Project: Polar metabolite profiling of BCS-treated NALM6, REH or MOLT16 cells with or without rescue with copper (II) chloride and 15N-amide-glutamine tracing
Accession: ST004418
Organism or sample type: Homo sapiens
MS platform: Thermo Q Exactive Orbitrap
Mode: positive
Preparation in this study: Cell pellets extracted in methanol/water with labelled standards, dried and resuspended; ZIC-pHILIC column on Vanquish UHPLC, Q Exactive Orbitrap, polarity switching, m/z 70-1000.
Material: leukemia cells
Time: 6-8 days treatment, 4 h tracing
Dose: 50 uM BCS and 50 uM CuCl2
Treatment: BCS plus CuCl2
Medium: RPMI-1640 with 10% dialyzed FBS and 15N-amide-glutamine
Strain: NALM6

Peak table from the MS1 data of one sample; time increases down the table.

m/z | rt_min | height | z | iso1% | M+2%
181.072 | 5.08 | 2.0e5 | - | - | -
189.114 | 5.08 | 2.0e5 | - | - | -
157.097 | 5.08 | 1.9e5 | - | - | -
182.104 | 5.08 | 1.9e5 | - | - | -
196.108 | 5.08 | 1.8e5 | - | - | -
194.093 | 5.08 | 1.7e5 | - | - | -
169.072 | 5.08 | 1.7e5 | - | - | -
216.124 | 5.08 | 1.6e5 | - | - | -
154.061 | 5.08 | 1.6e5 | - | - | -
180.077 | 5.08 | 1.5e5 | - | - | -
139.062 | 5.08 | 1.5e5 | - | - | -
108.056 | 5.08 | 1.4e5 | - | - | -
234.097 | 5.08 | 1.3e5 | - | - | -
245.113 | 5.08 | 1.2e5 | - | - | -
229.119 | 5.08 | 1.2e5 | - | - | -
102.128 | 5.08 | 1.2e5 | - | - | -
191.129 | 5.08 | 1.1e5 | - | - | -
267.042 | 5.08 | 1.1e5 | - | - | -
187.072 | 5.08 | 1.0e5 | - | - | -
398.975 | 5.08 | 1.0e5 | - | - | -
138.086 | 5.08 | 1.0e5 | - | - | -
307.048 | 5.08 | 9.6e4 | - | - | -
102.074 | 5.08 | 9.5e4 | - | - | -
216.087 | 5.08 | 9.2e4 | - | - | -
467.032 | 5.08 | 9.1e4 | - | - | -
310.067 | 5.08 | 8.4e4 | - | - | -
203.104 | 5.08 | 8.2e4 | - | - | -
279.092 | 5.08 | 7.5e4 | - | - | -
243.134 | 5.08 | 7.5e4 | - | - | -
182.045 | 5.12 | 9.1e4 | - | - | -
202.071 | 5.15 | 5.8e5 | 1 | 11 | -
220.081 | 5.15 | 9.9e4 | - | - | -
243.060 | 5.15 | 9.1e4 | - | - | -
414.033 | 5.17 | 3.6e5 | - | - | -
544.034 | 5.17 | 2.4e5 | 1 | 36 | -
869.938 | 5.17 | 7.6e4 | - | - | -
146.980 | 5.20 | 6.4e5 | - | - | -
111.055 | 5.22 | 6.6e5 | - | - | -
92.110 | 5.22 | 4.4e5 | - | - | -
129.066 | 5.34 | 6.8e5 | - | - | -
90.108 | 5.34 | 2.4e5 | - | - | -
200.176 | 5.34 | 1.9e5 | - | - | -
418.007 | 5.34 | 1.6e5 | - | - | -
350.985 | 5.34 | 8.1e4 | - | - | -
89.997 | 5.37 | 7.4e5 | - | - | -
813.971 | 5.37 | 3.8e5 | 1 | 29 | -
89.995 | 5.37 | 2.6e5 | - | - | -
206.066 | 5.37 | 1.0e5 | - | - | -
327.007 | 5.37 | 9.1e4 | - | - | -
830.901 | 5.37 | 7.9e4 | - | - | -
88.076 | 5.39 | 7.2e5 | - | - | -
140.082 | 5.39 | 6.1e5 | - | - | -
92.110 | 5.42 | 9.2e5 | - | - | -
452.021 | 5.42 | 1.0e5 | - | - | -
130.159 | 5.44 | 2.9e5 | - | - | -
73.076 | 5.49 | 8.2e5 | - | - | -
211.071 | 5.49 | 2.4e5 | - | - | -
114.103 | 5.49 | 2.3e5 | - | - | -
144.113 | 5.49 | 1.9e5 | - | - | -
184.108 | 5.49 | 9.2e4 | - | - | -
228.232 | 5.49 | 8.5e4 | - | - | -
136.087 | 5.51 | 3.3e5 | - | - | -
229.081 | 5.56 | 8.7e4 | - | - | -
247.092 | 5.59 | 1.6e5 | - | - | -
417.996 | 5.59 | 1.1e5 | - | - | -
380.963 | 5.59 | 1.0e5 | - | - | -
810.052 | 5.59 | 1.0e5 | - | - | -
459.974 | 5.59 | 9.4e4 | - | - | -
129.056 | 5.61 | 6.3e5 | - | - | -
136.039 | 5.63 | 3.2e5 | - | - | -
396.978 | 5.63 | 1.1e5 | - | - | -
127.061 | 5.66 | 7.0e5 | - | - | -
413.982 | 5.66 | 6.9e5 | - | - | -
413.976 | 5.66 | 5.4e5 | - | - | -
414.042 | 5.66 | 1.7e5 | - | - | -
103.500 | 5.66 | 1.3e5 | - | - | -
276.070 | 5.66 | 1.2e5 | - | - | -
413.959 | 5.66 | 1.0e5 | - | - | -
413.993 | 5.68 | 7.2e5 | - | - | -
158.045 | 5.68 | 5.2e5 | - | - | -
114.045 | 5.68 | 8.1e4 | - | - | -
108.044 | 5.71 | 1.6e5 | - | - | -
140.034 | 5.71 | 9.4e4 | - | - | -
196.120 | 5.73 | 4.6e5 | - | - | -
353.115 | 5.73 | 2.8e5 | - | - | -
431.092 | 5.76 | 1.2e5 | - | - | -
287.086 | 5.78 | 6.3e5 | 1 | 14 | -
271.037 | 5.78 | 6.2e5 | 1 | 11 | -
350.001 | 5.78 | 1.4e5 | - | - | -
439.062 | 5.78 | 7.8e4 | - | - | -
526.023 | 5.78 | 7.7e4 | - | - | -
120.044 | 5.83 | 1.2e5 | - | - | -
830.901 | 5.83 | 1.1e5 | - | - | -
382.014 | 5.83 | 1.1e5 | - | - | -
778.966 | 5.83 | 9.2e4 | - | - | -
263.075 | 5.85 | 8.8e5 | 1 | 16 | -
285.072 | 5.85 | 6.9e5 | - | - | -
124.082 | 5.85 | 5.4e5 | - | - | -
245.065 | 5.85 | 4.7e5 | - | - | -
162.076 | 5.85 | 4.1e5 | - | - | -
101.107 | 5.85 | 2.7e5 | - | - | -
528.075 | 5.85 | 2.4e5 | - | - | -
153.042 | 5.85 | 2.3e5 | - | - | -
245.076 | 5.85 | 1.8e5 | - | - | -
227.048 | 5.85 | 1.4e5 | - | - | -
254.095 | 5.85 | 1.2e5 | - | - | -
211.054 | 5.85 | 1.0e5 | - | - | -
170.007 | 5.85 | 9.6e4 | - | - | -
90.547 | 5.85 | 8.5e4 | - | - | -
138.116 | 5.88 | 4.5e5 | - | - | -
113.107 | 5.88 | 2.2e5 | - | - | -
133.099 | 5.88 | 2.0e5 | - | - | -
173.056 | 5.88 | 1.0e5 | - | - | -
72.068 | 5.90 | 6.1e5 | - | - | -
115.087 | 5.90 | 4.6e5 | - | - | -
117.066 | 5.90 | 4.6e5 | - | - | -
102.066 | 5.90 | 4.4e5 | - | - | -
114.066 | 5.90 | 4.3e5 | - | - | -
116.082 | 5.90 | 3.1e5 | - | - | -
111.079 | 5.90 | 2.9e5 | - | - | -
87.055 | 5.90 | 2.8e5 | - | - | -
99.092 | 5.90 | 2.8e5 | - | - | -
399.249 | 5.90 | 2.7e5 | - | - | -
84.056 | 5.90 | 2.6e5 | - | - | -
95.060 | 5.90 | 2.6e5 | - | - | -
788.610 | 5.90 | 2.5e5 | 1 | 58 | -
99.068 | 5.90 | 2.4e5 | - | - | -
491.983 | 5.90 | 2.4e5 | - | - | -
335.104 | 5.90 | 2.1e5 | - | - | -
97.064 | 5.90 | 2.1e5 | - | - | -
172.061 | 5.90 | 2.0e5 | - | - | -
82.053 | 5.90 | 1.9e5 | - | - | -
270.053 | 5.90 | 1.7e5 | - | - | -
380.166 | 5.90 | 1.6e5 | - | - | -
560.044 | 5.90 | 1.6e5 | - | - | -
219.057 | 5.90 | 1.3e5 | - | - | -
108.056 | 5.90 | 1.2e5 | - | - | -
535.092 | 5.90 | 1.1e5 | - | - | -
663.451 | 5.90 | 9.0e4 | - | - | -
165.114 | 5.93 | 9.1e5 | - | - | -
181.109 | 5.93 | 8.9e5 | - | - | -
166.109 | 5.93 | 8.9e5 | - | - | -
125.082 | 5.93 | 8.8e5 | - | - | -
193.109 | 5.93 | 8.7e5 | - | - | -
165.077 | 5.93 | 8.7e5 | - | - | -
170.093 | 5.93 | 8.4e5 | - | - | -
128.082 | 5.93 | 8.3e5 | - | - | -
180.087 | 5.93 | 8.0e5 | - | - | -
111.067 | 5.93 | 7.6e5 | - | - | -
142.098 | 5.93 | 7.6e5 | - | - | -
184.073 | 5.93 | 7.5e5 | - | - | -
760.578 | 5.93 | 7.4e5 | 1 | 53 | 18
194.104 | 5.93 | 7.4e5 | - | - | -
190.109 | 5.93 | 7.0e5 | - | - | -
130.098 | 5.93 | 6.6e5 | - | - | -
129.102 | 5.93 | 6.4e5 | - | - | -
123.067 | 5.93 | 6.3e5 | - | - | -
141.066 | 5.93 | 6.2e5 | - | - | -
175.098 | 5.93 | 6.2e5 | - | - | -
177.114 | 5.93 | 6.1e5 | - | - | -
208.119 | 5.93 | 6.1e5 | - | - | -
148.087 | 5.93 | 5.9e5 | - | - | -
348.993 | 5.93 | 5.9e5 | - | - | -
141.077 | 5.93 | 5.8e5 | - | - | -
225.069 | 5.93 | 5.8e5 | - | - | -
184.108 | 5.93 | 5.8e5 | - | - | -
336.022 | 5.93 | 5.7e5 | - | - | -
380.983 | 5.93 | 5.5e5 | - | - | -
434.934 | 5.93 | 5.5e5 | - | - | -
362.972 | 5.93 | 5.4e5 | - | - | -
222.097 | 5.93 | 5.4e5 | - | - | -
112.051 | 5.93 | 5.4e5 | - | - | -
419.963 | 5.93 | 5.3e5 | - | - | -
182.093 | 5.93 | 5.2e5 | - | - | -
205.108 | 5.93 | 5.1e5 | - | - | -
209.103 | 5.93 | 5.0e5 | - | - | -
241.064 | 5.93 | 5.0e5 | - | - | -
157.109 | 5.93 | 4.9e5 | - | - | -
183.088 | 5.93 | 4.9e5 | - | - | -
239.148 | 5.93 | 4.8e5 | - | - | -
393.285 | 5.93 | 4.7e5 | - | - | -
192.125 | 5.93 | 4.7e5 | - | - | -
183.124 | 5.93 | 4.7e5 | - | - | -
195.088 | 5.93 | 4.7e5 | - | - | -
168.077 | 5.93 | 4.7e5 | - | - | -
144.113 | 5.93 | 4.6e5 | - | - | -
164.093 | 5.93 | 4.6e5 | - | - | -
178.098 | 5.93 | 4.5e5 | - | - | -
195.124 | 5.93 | 4.5e5 | - | - | -
142.061 | 5.93 | 4.5e5 | - | - | -
134.071 | 5.93 | 4.5e5 | - | - | -
207.124 | 5.93 | 4.4e5 | - | - | -
150.066 | 5.93 | 4.4e5 | - | - | -
206.104 | 5.93 | 4.3e5 | - | - | -
164.082 | 5.93 | 4.3e5 | - | - | -
231.097 | 5.93 | 4.2e5 | - | - | -
156.113 | 5.93 | 4.2e5 | - | - | -
158.093 | 5.93 | 4.2e5 | - | - | -
201.087 | 5.93 | 4.0e5 | - | - | -
141.102 | 5.93 | 4.0e5 | - | - | -
211.119 | 5.93 | 3.9e5 | - | - | -
155.129 | 5.93 | 3.9e5 | - | - | -
382.999 | 5.93 | 3.8e5 | - | - | -
786.596 | 5.93 | 3.8e5 | 1 | 40 | -
195.077 | 5.93 | 3.8e5 | - | - | -
191.093 | 5.93 | 3.8e5 | - | - | -
184.006 | 5.93 | 3.8e5 | - | - | -
114.103 | 5.93 | 3.7e5 | - | - | -
189.114 | 5.93 | 3.7e5 | - | - | -
149.071 | 5.93 | 3.6e5 | - | - | -
398.976 | 5.93 | 3.6e5 | - | - | -
129.066 | 5.93 | 3.6e5 | - | - | -
144.077 | 5.93 | 3.6e5 | - | - | -
450.932 | 5.93 | 3.5e5 | - | - | -
612.996 | 5.93 | 3.5e5 | - | - | -
223.119 | 5.93 | 3.5e5 | - | - | -
398.009 | 5.93 | 3.5e5 | - | - | -
196.108 | 5.93 | 3.5e5 | - | - | -
346.977 | 5.93 | 3.4e5 | - | - | -
232.119 | 5.93 | 3.4e5 | - | - | -
236.114 | 5.93 | 3.4e5 | - | - | -
172.108 | 5.93 | 3.4e5 | - | - | -
157.097 | 5.93 | 3.4e5 | - | - | -
204.124 | 5.93 | 3.4e5 | - | - | -
180.113 | 5.93 | 3.4e5 | - | - | -
145.097 | 5.93 | 3.3e5 | - | - | -
204.087 | 5.93 | 3.3e5 | - | - | -
146.093 | 5.93 | 3.3e5 | - | - | -
188.093 | 5.93 | 3.3e5 | - | - | -
218.103 | 5.93 | 3.3e5 | - | - | -
123.055 | 5.93 | 3.3e5 | - | - | -
732.550 | 5.93 | 3.2e5 | - | - | -
185.104 | 5.93 | 3.2e5 | - | - | -
135.067 | 5.93 | 3.2e5 | - | - | -
152.118 | 5.93 | 3.2e5 | - | - | -
222.135 | 5.93 | 3.2e5 | - | - | -
338.034 | 5.93 | 3.1e5 | - | - | -
379.973 | 5.93 | 3.1e5 | - | - | -
162.103 | 5.93 | 3.0e5 | - | - | -
120.056 | 5.93 | 3.0e5 | - | - | -
180.077 | 5.93 | 3.0e5 | - | - | -
153.066 | 5.93 | 3.0e5 | - | - | -
171.088 | 5.93 | 2.9e5 | - | - | -
176.093 | 5.93 | 2.9e5 | - | - | -
406.014 | 5.93 | 2.9e5 | - | - | -
234.134 | 5.93 | 2.9e5 | - | - | -
219.135 | 5.93 | 2.8e5 | - | - | -
215.103 | 5.93 | 2.8e5 | - | - | -
194.093 | 5.93 | 2.8e5 | - | - | -
96.056 | 5.93 | 2.8e5 | - | - | -
127.098 | 5.93 | 2.7e5 | - | - | -
167.129 | 5.93 | 2.7e5 | - | - | -
127.050 | 5.93 | 2.7e5 | - | - | -
139.074 | 5.93 | 2.7e5 | - | - | -
199.119 | 5.93 | 2.7e5 | - | - | -
139.050 | 5.93 | 2.6e5 | - | - | -
224.114 | 5.93 | 2.6e5 | - | - | -
295.048 | 5.93 | 2.6e5 | - | - | -
154.061 | 5.93 | 2.6e5 | - | - | -
221.103 | 5.93 | 2.5e5 | - | - | -
107.060 | 5.93 | 2.5e5 | - | - | -
194.140 | 5.93 | 2.5e5 | - | - | -
395.993 | 5.93 | 2.4e5 | - | - | -
216.124 | 5.93 | 2.4e5 | - | - | -
171.077 | 5.93 | 2.4e5 | - | - | -
233.114 | 5.93 | 2.4e5 | - | - | -
181.072 | 5.93 | 2.3e5 | - | - | -
177.077 | 5.93 | 2.3e5 | - | - | -
139.062 | 5.93 | 2.3e5 | - | - | -
460.203 | 5.93 | 2.3e5 | - | - | -
169.072 | 5.93 | 2.2e5 | - | - | -
817.929 | 5.93 | 2.2e5 | - | - | -
758.562 | 5.93 | 2.2e5 | - | - | -
180.124 | 5.93 | 2.2e5 | - | - | -
245.113 | 5.93 | 2.1e5 | - | - | -
182.104 | 5.93 | 2.1e5 | - | - | -
130.159 | 5.93 | 2.1e5 | - | - | -
424.026 | 5.93 | 2.1e5 | - | - | -
164.118 | 5.93 | 2.1e5 | - | - | -
316.040 | 5.93 | 2.1e5 | - | - | -
169.097 | 5.93 | 2.1e5 | - | - | -
477.949 | 5.93 | 2.1e5 | - | - | -
171.124 | 5.93 | 2.1e5 | - | - | -
161.092 | 5.93 | 2.0e5 | - | - | -
294.053 | 5.93 | 2.0e5 | - | - | -
301.102 | 5.93 | 2.0e5 | - | - | -
109.076 | 5.93 | 2.0e5 | - | - | -
123.092 | 5.93 | 2.0e5 | - | - | -
182.129 | 5.93 | 2.0e5 | - | - | -
302.988 | 5.93 | 2.0e5 | - | - | -
200.103 | 5.93 | 2.0e5 | - | - | -
158.118 | 5.93 | 1.9e5 | - | - | -
186.087 | 5.93 | 1.9e5 | - | - | -
217.119 | 5.93 | 1.9e5 | - | - | -
172.072 | 5.93 | 1.9e5 | - | - | -
122.006 | 5.93 | 1.8e5 | - | - | -
165.996 | 5.93 | 1.8e5 | - | - | -
199.984 | 5.93 | 1.8e5 | - | - | -
183.077 | 5.93 | 1.8e5 | - | - | -
115.050 | 5.93 | 1.8e5 | - | - | -
213.087 | 5.93 | 1.8e5 | - | - | -
343.112 | 5.93 | 1.8e5 | - | - | -
174.087 | 5.93 | 1.8e5 | - | - | -
247.129 | 5.93 | 1.8e5 | - | - | -
226.017 | 5.93 | 1.7e5 | - | - | -
121.064 | 5.93 | 1.7e5 | - | - | -
734.565 | 5.93 | 1.7e5 | - | - | -
128.071 | 5.93 | 1.7e5 | - | - | -
150.001 | 5.93 | 1.7e5 | - | - | -
225.087 | 5.93 | 1.6e5 | - | - | -
243.097 | 5.93 | 1.6e5 | - | - | -
377.165 | 5.93 | 1.6e5 | - | - | -
746.603 | 5.93 | 1.6e5 | - | - | -
282.053 | 5.93 | 1.6e5 | - | - | -
133.061 | 5.93 | 1.6e5 | - | - | -
130.086 | 5.93 | 1.5e5 | - | - | -
703.569 | 5.93 | 1.5e5 | - | - | -
199.083 | 5.93 | 1.5e5 | - | - | -
241.154 | 5.93 | 1.3e5 | - | - | -
320.998 | 5.93 | 1.3e5 | - | - | -
181.991 | 5.93 | 1.3e5 | - | - | -
119.082 | 5.95 | 5.5e5 | - | - | -
286.065 | 5.95 | 2.4e5 | - | - | -
277.102 | 6.02 | 9.0e4 | - | - | -
413.993 | 6.07 | 1.7e5 | - | - | -
225.069 | 6.07 | 1.5e5 | - | - | -
266.022 | 6.10 | 7.7e4 | - | - | -
139.074 | 6.15 | 1.6e5 | - | - | -
205.097 | 6.17 | 9.1e5 | - | - | -
122.071 | 6.17 | 8.9e5 | 1 | 9 | -
170.093 | 6.17 | 6.6e5 | - | - | -
127.087 | 6.17 | 6.4e5 | - | - | -
152.082 | 6.17 | 6.1e5 | - | - | -
115.087 | 6.17 | 6.0e5 | - | - | -
117.066 | 6.17 | 6.0e5 | - | - | -
130.098 | 6.17 | 5.9e5 | - | - | -
128.082 | 6.17 | 5.9e5 | - | - | -
89.071 | 6.17 | 5.8e5 | - | - | -
102.066 | 6.17 | 5.7e5 | - | - | -
74.096 | 6.17 | 5.7e5 | - | - | -
145.097 | 6.17 | 5.7e5 | - | - | -
139.098 | 6.17 | 4.7e5 | - | - | -
142.098 | 6.17 | 4.7e5 | - | - | -
193.109 | 6.17 | 4.6e5 | - | - | -
114.066 | 6.17 | 4.6e5 | - | - | -
150.103 | 6.17 | 4.5e5 | - | - | -
141.077 | 6.17 | 4.2e5 | - | - | -
116.082 | 6.17 | 3.8e5 | - | - | -
144.113 | 6.17 | 3.7e5 | - | - | -
87.055 | 6.17 | 3.6e5 | - | - | -
195.088 | 6.17 | 3.5e5 | - | - | -
123.067 | 6.17 | 3.4e5 | - | - | -
142.061 | 6.17 | 3.4e5 | - | - | -
158.093 | 6.17 | 3.3e5 | - | - | -
99.092 | 6.17 | 3.3e5 | - | - | -
183.088 | 6.17 | 3.2e5 | - | - | -
129.066 | 6.17 | 3.1e5 | - | - | -
182.093 | 6.17 | 3.1e5 | - | - | -
84.056 | 6.17 | 3.0e5 | - | - | -
114.103 | 6.17 | 2.9e5 | - | - | -
164.082 | 6.17 | 2.9e5 | - | - | -
86.060 | 6.17 | 2.9e5 | - | - | -
100.051 | 6.17 | 2.7e5 | - | - | -
75.055 | 6.17 | 2.7e5 | - | - | -
185.103 | 6.17 | 2.5e5 | - | - | -
108.056 | 6.17 | 2.4e5 | - | - | -
171.088 | 6.17 | 2.4e5 | - | - | -
130.061 | 6.17 | 2.3e5 | - | - | -
183.124 | 6.17 | 2.3e5 | - | - | -
172.108 | 6.17 | 2.3e5 | - | - | -
211.119 | 6.17 | 2.2e5 | - | - | -
157.108 | 6.17 | 2.2e5 | - | - | -
113.107 | 6.17 | 2.2e5 | - | - | -
180.113 | 6.17 | 2.2e5 | - | - | -
146.093 | 6.17 | 2.1e5 | - | - | -
152.118 | 6.17 | 2.0e5 | - | - | -
103.050 | 6.17 | 2.0e5 | - | - | -
207.124 | 6.17 | 2.0e5 | - | - | -
157.072 | 6.17 | 1.9e5 | - | - | -
100.087 | 6.17 | 1.8e5 | - | - | -
99.067 | 6.17 | 1.8e5 | - | - | -
172.072 | 6.17 | 1.8e5 | - | - | -
190.071 | 6.17 | 1.7e5 | - | - | -
114.055 | 6.17 | 1.7e5 | - | - | -
173.103 | 6.17 | 1.6e5 | - | - | -
294.053 | 6.17 | 1.5e5 | - | - | -
270.090 | 6.17 | 1.4e5 | - | - | -
174.088 | 6.17 | 1.4e5 | - | - | -
91.050 | 6.17 | 1.4e5 | - | - | -
100.039 | 6.17 | 1.3e5 | - | - | -
100.076 | 6.17 | 1.2e5 | - | - | -
147.077 | 6.17 | 1.2e5 | - | - | -
160.072 | 6.17 | 1.2e5 | - | - | -
326.090 | 6.17 | 1.2e5 | - | - | -
132.077 | 6.17 | 1.1e5 | - | - | -
90.091 | 6.17 | 1.1e5 | - | - | -
210.135 | 6.17 | 9.8e4 | - | - | -
229.119 | 6.17 | 9.6e4 | - | - | -
202.083 | 6.17 | 9.2e4 | - | - | -
216.087 | 6.17 | 8.9e4 | - | - | -
